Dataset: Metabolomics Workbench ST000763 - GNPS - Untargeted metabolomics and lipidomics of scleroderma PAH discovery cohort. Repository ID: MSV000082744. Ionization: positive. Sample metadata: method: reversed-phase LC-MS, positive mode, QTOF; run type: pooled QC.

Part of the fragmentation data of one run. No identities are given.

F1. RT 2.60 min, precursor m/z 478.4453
#  m/z  RelativeIntensity
1  88.0747  7
2  88.1134  59
3  100.1075  4
4  355.0754  8
5  371.0925  16
6  418.1741  11
7  442.3778  12
8  443.3535  3
9  450.2061  9
10  478.4452  100

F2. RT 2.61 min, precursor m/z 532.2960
#  m/z  RelativeIntensity
1  119.0860  100
2  120.0898  42
3  133.0660  19
4  134.0679  7
5  236.1524  5
6  243.1044  3
7  244.1055  4
8  263.1280  15
9  264.1319  12
10  307.1158  5
11  308.1196  7
12  397.2019  8
13  398.2039  20
14  411.1783  5
15  412.1859  13

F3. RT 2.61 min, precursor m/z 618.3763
#  m/z  RelativeIntensity
1  88.0771  12
2  88.1136  32
3  119.0866  18
4  133.0651  5
5  263.1286  8
6  307.1164  5
7  397.2031  10
8  411.1834  6
9  531.2731  100

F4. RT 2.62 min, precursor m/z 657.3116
#  m/z  RelativeIntensity
1  527.1850  4
2  528.1877  5
3  581.2380  8
4  582.2438  6
5  583.2463  12
6  584.2505  32
7  637.3038  17
8  638.3062  15
9  639.3118  5
10  640.3127  100

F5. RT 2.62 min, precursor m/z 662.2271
#  m/z  RelativeIntensity
1  120.0546  1
2  120.0632  1
3  184.0736  1
4  344.3051  5
5  442.2661  1
6  442.2892  1
7  552.2513  11
8  660.0989  1
9  662.2186  100

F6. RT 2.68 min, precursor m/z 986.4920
#  m/z  RelativeIntensity
1  332.2058  4
2  581.2234  3
3  617.1799  25
4  637.2970  100
5  654.3165  3
6  659.2825  8
7  659.3028  5
8  660.2736  12
9  661.2812  4
10  682.3608  88
11  682.3981  4
12  683.3719  12
13  715.2787  9
14  926.4751  6
15  945.4719  4
16  956.7063  8
17  969.6434  6
18  986.5011  38

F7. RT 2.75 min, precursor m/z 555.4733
#  m/z  RelativeIntensity
1  59.0633  15
2  100.1125  6
3  324.3254  2
4  327.2026  3
5  328.2047  6
6  419.1843  2
7  420.1838  4
8  421.1795  2
9  421.2008  2
10  495.2512  2
11  495.3171  3
12  502.4339  3
13  538.3674  2
14  538.4184  4
15  553.5024  3
16  555.4669  100

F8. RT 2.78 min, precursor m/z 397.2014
#  m/z  RelativeIntensity
1  95.0497  5
2  100.1139  8
3  113.0612  5
4  119.0861  100
5  129.0545  7
6  133.0677  30
7  135.0782  5
8  135.0856  5
9  207.1079  7
10  263.1280  39
11  397.2068  80

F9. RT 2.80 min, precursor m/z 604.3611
#  m/z  RelativeIntensity
1  74.0981  20
2  119.0881  3
3  263.1235  2
4  323.3015  2
5  531.2687  11
6  544.2668  1
7  544.3705  1
8  546.3514  3
9  551.4371  3
10  559.3118  1
11  604.3593  100

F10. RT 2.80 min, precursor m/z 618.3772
#  m/z  RelativeIntensity
1  88.0778  25
2  88.1138  52
3  119.0864  16
4  263.1271  8
5  307.1181  4
6  397.1985  12
7  411.1767  4
8  531.2710  100
9  559.1710  3

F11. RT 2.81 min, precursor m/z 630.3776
#  m/z  RelativeIntensity
1  100.1137  29
2  119.0865  19
3  133.0653  5
4  263.1283  9
5  307.1184  3
6  397.2003  14
7  411.1793  6
8  531.2739  84
9  630.3776  100

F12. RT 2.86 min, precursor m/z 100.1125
#  m/z  RelativeIntensity
1  53.0421  4
2  55.0581  100
3  83.0876  79
4  100.1139  75

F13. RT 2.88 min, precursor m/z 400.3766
#  m/z  RelativeIntensity
1  74.0985  5
2  88.0764  11
3  88.1139  27
4  100.1139  6
5  271.1512  7
6  300.1623  5
7  311.2953  87
8  365.3386  4
9  383.2807  6
10  400.3789  100

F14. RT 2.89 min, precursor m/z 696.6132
#  m/z  RelativeIntensity
1  59.0646  1
2  83.0870  1
3  100.1129  13
4  184.0748  1
5  281.2476  2
6  299.2575  1
7  309.2824  1
8  317.2701  2
9  355.2184  1
10  380.3568  1
11  581.5405  2
12  597.3262  1
13  635.4564  1
14  636.4558  6
15  696.6088  100

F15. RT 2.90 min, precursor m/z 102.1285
#  m/z  RelativeIntensity
1  58.0689  9
2  60.0484  78
3  60.0852  13
4  72.0857  3
5  74.0998  5
6  102.1298  100

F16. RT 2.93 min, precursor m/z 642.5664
#  m/z  RelativeIntensity
1  111.0917  1
2  245.2304  6
3  263.2372  10
4  281.2501  24
5  299.2561  4
6  299.2737  2
7  317.2683  14
8  326.3072  3
9  361.2199  2
10  362.2323  4
11  579.4925  5
12  582.2870  1
13  589.5057  2
14  597.4860  2
15  624.4574  2
16  625.3167  2
17  625.5289  2
18  642.5645  100

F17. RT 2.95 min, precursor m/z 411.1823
#  m/z  RelativeIntensity
1  133.0644  100
2  290.9224  10

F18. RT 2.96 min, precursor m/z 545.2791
#  m/z  RelativeIntensity
1  165.0311  4
2  183.0411  16
3  229.0014  35
4  379.1068  10
5  435.1665  100
6  545.2756  40

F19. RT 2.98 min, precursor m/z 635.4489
#  m/z  RelativeIntensity
1  59.0629  4
2  184.0716  1
3  337.1956  2
4  353.1960  1
5  355.2132  17
6  399.1803  1
7  408.2950  1
8  515.3399  1
9  532.2839  1
10  536.2857  1
11  553.2491  10
12  562.4021  1
13  575.2086  1
14  575.2628  1
15  618.1801  1
16  635.4516  100

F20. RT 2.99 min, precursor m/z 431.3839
#  m/z  RelativeIntensity
1  101.1162  2
2  107.0868  6
3  111.0792  4
4  131.0919  4
5  145.0980  2
6  149.1336  7
7  173.1364  2
8  209.1593  5
9  226.1802  4
10  228.2035  19
11  244.1913  21
12  395.3273  4
13  413.3450  4
14  431.3838  100

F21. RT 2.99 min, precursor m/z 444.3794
#  m/z  RelativeIntensity
1  59.0633  40
2  100.1130  2
3  185.1180  13
4  322.0172  2
5  324.2340  7
6  381.3901  4
7  384.2538  2
8  399.2362  3
9  399.2511  3
10  409.3832  5
11  427.2393  2
12  427.3582  3
13  444.3842  100

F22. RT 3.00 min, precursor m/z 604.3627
#  m/z  RelativeIntensity
1  59.0636  3
2  74.0982  28
3  88.1168  2
4  119.0844  4
5  229.0072  7
6  397.2041  4
7  435.1601  5
8  436.1658  2
9  505.2504  5
10  531.2526  2
11  531.2783  15
12  544.3819  1
13  545.2856  11
14  587.3025  2
15  587.3326  21
16  604.3607  100

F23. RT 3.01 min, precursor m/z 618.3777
#  m/z  RelativeIntensity
1  88.0772  28
2  88.1133  55
3  119.0863  20
4  133.0641  5
5  161.1338  3
6  263.1261  8
7  307.1197  5
8  397.1995  14
9  411.1664  4
10  435.1690  7
11  531.2723  100
12  559.1657  5
13  573.3180  14

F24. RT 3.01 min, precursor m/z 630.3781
#  m/z  RelativeIntensity
1  100.1136  28
2  119.0864  16
3  133.0651  4
4  263.1269  6
5  307.1182  3
6  397.1985  9
7  411.1806  4
8  531.2717  72
9  630.3756  100

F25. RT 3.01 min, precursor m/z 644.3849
#  m/z  RelativeIntensity
1  100.1122  5
2  183.0390  9
3  228.9999  16
4  263.1200  5
5  379.1028  10
6  411.2226  3
7  435.1683  98
8  459.2660  8
9  545.2491  6
10  545.2818  41
11  644.3861  100

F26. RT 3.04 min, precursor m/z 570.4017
#  m/z  RelativeIntensity
1  377.3416  100
2  385.2044  5
3  401.3393  8
4  473.3583  4
5  499.4471  8
6  517.3503  12
7  517.4561  10
8  535.4665  10
9  553.3634  14
10  553.4379  5
11  553.4771  9
12  570.4075  64

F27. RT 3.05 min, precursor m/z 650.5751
#  m/z  RelativeIntensity
1  83.0869  2
2  100.1131  17
3  184.0708  11
4  306.2802  1
5  352.1774  6
6  367.2798  4
7  370.1926  10
8  551.4745  6
9  563.3874  2
10  590.4294  4
11  592.4255  2
12  592.4761  1
13  597.4880  4
14  618.4760  1
15  632.4201  1
16  632.5124  1
17  633.4321  1
18  650.5679  100

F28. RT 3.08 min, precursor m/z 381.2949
#  m/z  RelativeIntensity
1  84.0823  2
2  100.1112  1
3  127.0850  2
4  142.0698  1
5  157.1027  2
6  185.0878  1
7  239.1444  3
8  255.1356  1
9  280.2014  3
10  322.1908  2
11  323.2062  2
12  323.2135  3
13  323.2309  13
14  363.3317  3
15  381.2984  100

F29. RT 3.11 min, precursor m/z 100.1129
#  m/z  RelativeIntensity
1  53.0431  4
2  55.0581  100
3  83.0882  75
4  100.1145  66

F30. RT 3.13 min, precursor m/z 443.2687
#  m/z  RelativeIntensity
1  309.2082  61
2  323.2254  100
3  383.2451  27
4  443.2646  65

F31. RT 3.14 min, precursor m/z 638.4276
#  m/z  RelativeIntensity
1  59.0637  16
2  223.0553  1
3  363.1766  2
4  394.0996  1
5  419.2290  3
6  475.3011  1
7  526.1825  4
8  578.3861  1
9  581.2375  2
10  582.2502  7
11  593.3572  7
12  597.2593  1
13  603.4963  1
14  620.4227  2
15  621.2946  5
16  621.3186  7
17  621.3494  2
18  638.4295  100

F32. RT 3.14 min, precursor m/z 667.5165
#  m/z  RelativeIntensity
1  309.2095  24
2  323.2241  25
3  383.2474  4
4  607.4919  24
5  649.5013  1
6  667.5150  100

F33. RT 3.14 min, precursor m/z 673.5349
#  m/z  RelativeIntensity
1  329.2422  100
2  367.2809  17
3  389.2618  5
4  613.4969  5
5  673.5314  57

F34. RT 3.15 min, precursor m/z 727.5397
#  m/z  RelativeIntensity
1  309.2099  14
2  323.2252  8
3  383.2477  7
4  443.2654  20
5  607.4947  10
6  667.5143  100
7  727.5356  11

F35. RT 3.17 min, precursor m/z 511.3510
#  m/z  RelativeIntensity
1  59.0642  21
2  184.0752  4
3  368.2874  1
4  369.3296  1
5  391.2221  1
6  451.2558  1
7  451.3029  3
8  511.3512  100

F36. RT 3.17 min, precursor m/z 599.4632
#  m/z  RelativeIntensity
1  219.1741  59
2  220.1776  80
3  221.1805  31
4  582.3788  12
5  599.4581  100

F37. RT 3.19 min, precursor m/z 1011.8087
#  m/z  RelativeIntensity
1  309.2098  5
2  653.4987  3
3  667.5173  97
4  727.5402  11
5  1011.8047  100

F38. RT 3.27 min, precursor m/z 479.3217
#  m/z  RelativeIntensity
1  59.0631  28
2  88.0788  5
3  88.1148  15
4  89.0796  1
5  89.1172  4
6  100.1121  1
7  281.0527  1
8  323.2286  1
9  358.9511  3
10  433.4099  1
11  443.2899  2
12  451.2012  1
13  461.1898  2
14  479.3221  100

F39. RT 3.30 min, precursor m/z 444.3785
#  m/z  RelativeIntensity
1  59.0632  37
2  100.1127  7
3  177.1136  2
4  185.1171  4
5  199.0666  2
6  299.1618  4
7  310.2086  6
8  315.1768  5
9  323.2137  6
10  323.2310  5
11  324.2278  24
12  381.3666  6
13  384.2527  5
14  399.2499  8
15  427.3044  11
16  427.3553  5
17  427.4064  2
18  444.3783  100

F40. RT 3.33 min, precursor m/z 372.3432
#  m/z  RelativeIntensity
1  59.0633  6
2  88.1173  6
3  100.1107  6
4  105.0726  4
5  116.1103  16
6  242.1801  4
7  297.2817  11
8  312.2849  3
9  327.0157  12
10  337.3500  5
11  355.1076  100
12  355.1483  7
13  372.3451  96

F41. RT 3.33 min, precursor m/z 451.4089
#  m/z  RelativeIntensity
1  59.0626  21
2  60.0627  15
3  60.0873  14
4  100.1140  26
5  325.1945  4
6  349.2430  13
7  350.2452  33
8  350.2618  13
9  352.2007  4
10  367.2347  9
11  389.2595  5
12  393.2587  9
13  410.2630  19
14  416.3646  100
15  451.4044  5

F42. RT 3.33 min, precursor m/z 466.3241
#  m/z  RelativeIntensity
1  100.1080  4
2  169.0306  5
3  209.0325  11
4  225.0606  9
5  406.2192  16
6  421.2823  8
7  431.0879  18
8  449.1016  4
9  449.1330  25
10  449.3813  62
11  466.3242  100

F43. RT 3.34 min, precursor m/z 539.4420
#  m/z  RelativeIntensity
1  59.0637  66
2  88.1114  17
3  119.0890  13
4  122.0997  7
5  131.0914  21
6  137.1379  29
7  323.2205  44
8  405.2242  93
9  479.2644  94
10  539.4356  100

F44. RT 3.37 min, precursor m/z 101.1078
#  m/z  RelativeIntensity
1  54.0434  6
2  55.0587  35
3  56.0618  71
4  59.0626  85
5  60.0472  6
6  83.0894  12
7  84.0917  100

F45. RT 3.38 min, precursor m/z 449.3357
#  m/z  RelativeIntensity
1  59.0629  57
2  99.0287  2
3  364.2359  3
4  366.1752  4
5  389.2541  8
6  393.0712  2
7  432.3127  7
8  449.3324  100

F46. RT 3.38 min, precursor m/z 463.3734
#  m/z  RelativeIntensity
1  59.0599  4
2  59.0664  4
3  73.0489  7
4  100.1124  12
5  101.1188  5
6  111.0856  9
7  125.0619  9
8  177.0849  32
9  177.1051  7
10  181.0857  4
11  342.0071  18
12  342.0254  28
13  385.3541  16
14  417.3791  17
15  430.0845  73
16  445.3689  100
17  446.1423  6

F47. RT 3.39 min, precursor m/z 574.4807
#  m/z  RelativeIntensity
1  81.0740  3
2  100.1108  6
3  113.0972  6
4  119.0858  5
5  161.1300  4
6  195.1382  5
7  265.2080  4
8  277.2162  34
9  279.2317  18
10  279.2551  3
11  433.3125  4
12  473.3625  5
13  487.3707  4
14  514.2028  4
15  539.4393  13
16  557.4514  100

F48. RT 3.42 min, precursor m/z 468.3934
#  m/z  RelativeIntensity
1  88.0759  3
2  88.1140  5
3  100.1102  2
4  133.0831  16
5  133.1062  17
6  177.1122  4
7  283.1683  35
8  342.1996  10
9  408.2075  15
10  433.4067  19
11  451.3634  48
12  451.3974  8
13  468.3907  100

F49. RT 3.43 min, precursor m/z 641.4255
#  m/z  RelativeIntensity
1  59.0687  4
2  111.0930  35
3  219.1725  81
4  257.0294  4
5  361.2302  14
6  458.3935  100
7  545.3506  17
8  581.2494  40
9  581.2755  17
10  582.3689  43
11  582.3936  91
12  583.4157  89

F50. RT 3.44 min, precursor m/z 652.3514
#  m/z  RelativeIntensity
1  88.0776  3
2  88.1139  15
3  100.1165  3
4  565.2489  2
5  565.2634  1
6  635.3685  6
7  652.3451  100

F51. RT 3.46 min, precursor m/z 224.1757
#  m/z  RelativeIntensity
1  106.0623  2
2  122.0724  9
3  123.0200  2
4  123.0559  10
5  125.0711  3
6  136.0417  2
7  138.9678  6
8  140.1207  4
9  141.1001  7
10  150.0256  5
11  163.9633  2
12  164.1079  6
13  164.1192  4
14  165.0993  4
15  182.0967  11
16  182.1279  29
17  182.1691  9
18  224.1761  100

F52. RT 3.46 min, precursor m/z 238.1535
#  m/z  RelativeIntensity
1  84.0826  23
2  109.0372  7
3  118.9220  2
4  137.0338  4
5  152.9300  8
6  154.0644  4
7  160.0363  2
8  179.0876  2
9  196.1125  25
10  196.1480  18
11  196.9226  18
12  221.1394  7
13  238.1572  100

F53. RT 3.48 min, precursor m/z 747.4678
#  m/z  RelativeIntensity
1  177.0918  11
2  276.1037  10
3  438.1950  9
4  506.1961  79
5  562.2322  18
6  562.2521  48
7  600.3026  8
8  614.1734  5
9  618.2842  15
10  618.3214  87
11  625.1757  8
12  674.3722  54
13  687.2239  6
14  730.4177  41
15  730.4658  16
16  747.4724  100

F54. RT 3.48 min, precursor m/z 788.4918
#  m/z  RelativeIntensity
1  59.0637  24
2  184.0718  100
3  689.4216  5
4  785.9948  20

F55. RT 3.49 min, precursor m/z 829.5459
#  m/z  RelativeIntensity
1  100.1156  100
2  184.0803  64
3  811.5253  17

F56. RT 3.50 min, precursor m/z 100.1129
#  m/z  RelativeIntensity
1  53.0422  4
2  55.0579  100
3  83.0881  76
4  100.1141  69

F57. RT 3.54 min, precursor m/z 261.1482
#  m/z  RelativeIntensity
1  98.9762  100
2  99.9797  30
3  139.9989  31
4  141.0053  49
5  158.9939  43
6  159.0378  38
7  159.9693  13
8  160.0001  43
9  160.0277  14
10  160.0376  8
11  201.0548  4
12  201.0708  11
13  219.0559  4
14  219.0883  26

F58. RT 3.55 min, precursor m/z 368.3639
#  m/z  RelativeIntensity
1  59.0639  100
2  87.0463  8
3  88.1101  13
4  100.1129  28
5  102.0862  20
6  155.0809  16
7  171.0772  7
8  197.1266  8
9  225.1145  8
10  267.1234  5
11  281.0933  7
12  281.1730  9
13  281.1895  9
14  285.1654  33
15  333.2897  5
16  351.2068  10
17  351.2358  26

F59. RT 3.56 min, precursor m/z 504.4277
#  m/z  RelativeIntensity
1  164.0840  6
2  205.1187  4
3  428.3649  100
4  446.3745  30
5  446.4015  5
6  487.2803  5
7  504.4250  52

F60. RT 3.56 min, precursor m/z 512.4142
#  m/z  RelativeIntensity
1  133.0865  4
2  184.0703  3
3  327.2007  38
4  351.2557  1
5  449.3723  3
6  477.4261  1
7  495.3847  7
8  512.4108  100

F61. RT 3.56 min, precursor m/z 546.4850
#  m/z  RelativeIntensity
1  59.0621  2
2  83.0881  2
3  100.1133  53
4  165.0892  2
5  184.0761  2
6  428.3557  3
7  429.3661  28
8  447.3679  5
9  487.2787  5
10  529.3985  5
11  546.4849  100

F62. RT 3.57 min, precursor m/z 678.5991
#  m/z  RelativeIntensity
1  100.1136  16
2  102.1261  2
3  184.0710  10
4  375.2085  2
5  414.2845  2
6  531.2874  3
7  580.5262  1
8  615.4089  7
9  618.1866  8
10  618.3901  9
11  618.4399  8
12  618.4567  1
13  619.3928  3
14  620.3978  2
15  642.4802  2
16  661.3504  2
17  661.4557  5
18  678.5997  100

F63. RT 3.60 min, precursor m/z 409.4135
#  m/z  RelativeIntensity
1  57.0733  3
2  71.0895  4
3  100.1128  6
4  113.1314  6
5  121.0325  4
6  149.0235  100
7  150.0265  55
8  167.0392  9
9  168.0386  6
10  198.1230  3
11  261.1443  3
12  279.1585  9
13  280.1536  4
14  280.1708  6
15  322.1643  4
16  391.3582  7
17  392.2872  83

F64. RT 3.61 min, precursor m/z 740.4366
#  m/z  RelativeIntensity
1  88.0772  4
2  88.1140  11
3  100.1118  1
4  184.0793  2
5  369.1839  3
6  414.2654  1
7  447.1641  4
8  599.2531  1
9  639.3470  1
10  653.3234  9
11  655.3081  11
12  695.4501  2
13  699.2286  1
14  699.2708  3
15  740.4356  100

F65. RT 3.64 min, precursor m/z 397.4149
#  m/z  RelativeIntensity
1  55.0573  5
2  83.0880  7
3  99.0853  3
4  100.1128  100
5  197.1263  5
6  298.3064  8
7  310.1891  5
8  337.2397  47
9  397.4125  61

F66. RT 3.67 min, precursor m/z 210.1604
#  m/z  RelativeIntensity
1  126.0640  100
2  168.0649  8
3  168.0768  4
4  210.1575  80

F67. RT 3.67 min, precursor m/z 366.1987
#  m/z  RelativeIntensity
1  88.1121  18
2  139.0177  5
3  182.0929  4
4  201.0418  22
5  223.1098  6
6  279.0963  100
7  283.1413  7
8  349.2679  5
9  366.1953  14

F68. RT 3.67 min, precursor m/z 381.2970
#  m/z  RelativeIntensity
1  83.0899  1
2  84.0822  3
3  100.1200  1
4  143.1543  3
5  172.9430  9
6  195.1303  2
7  199.0725  4
8  214.9574  2
9  216.9367  1
10  260.9520  3
11  260.9649  4
12  282.1572  7
13  298.1360  3
14  298.1555  3
15  381.2929  100

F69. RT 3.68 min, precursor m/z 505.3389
#  m/z  RelativeIntensity
1  59.0635  22
2  100.1105  3
3  187.1472  3
4  188.1523  2
5  447.2474  2
6  447.3645  3
7  447.3893  3
8  505.3393  100

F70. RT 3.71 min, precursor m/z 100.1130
#  m/z  RelativeIntensity
1  53.0419  4
2  55.0581  100
3  83.0879  75
4  100.1143  74

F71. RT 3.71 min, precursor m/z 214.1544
#  m/z  RelativeIntensity
1  59.0671  5
2  85.0410  32
3  113.0355  56
4  113.9527  14
5  127.0879  35
6  154.9784  5
7  155.0171  5
8  155.0835  30
9  172.9867  17
10  196.1529  12
11  197.1281  100
12  214.1570  54

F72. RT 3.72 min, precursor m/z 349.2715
#  m/z  RelativeIntensity
1  84.0822  6
2  88.1130  2
3  98.9878  3
4  100.1080  6
5  101.1153  1
6  128.9581  7
7  224.1435  7
8  228.9071  5
9  229.0545  2
10  248.1366  4
11  250.1182  10
12  266.1404  13
13  286.8971  2
14  307.1715  2
15  314.9285  10
16  331.9638  12
17  332.0096  3
18  349.2697  100

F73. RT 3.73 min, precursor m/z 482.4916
#  m/z  RelativeIntensity
1  57.0729  6
2  88.0759  15
3  88.1134  100
4  100.1137  12
5  133.0851  29
6  283.1685  49
7  283.1854  10
8  297.1494  24
9  325.3089  11
10  328.2805  18
11  328.3028  25
12  407.3797  12
13  447.4156  25
14  465.3691  26
15  465.3859  13
16  465.4064  22
17  465.4281  17
18  465.4386  13

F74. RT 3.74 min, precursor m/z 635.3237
#  m/z  RelativeIntensity
1  59.0665  9
2  219.1765  26
3  279.1106  89
4  295.2004  20
5  335.1744  22
6  361.1029  90
7  467.1375  38
8  523.1849  95
9  573.1443  14
10  573.1748  14
11  579.2647  100
12  579.2902  14
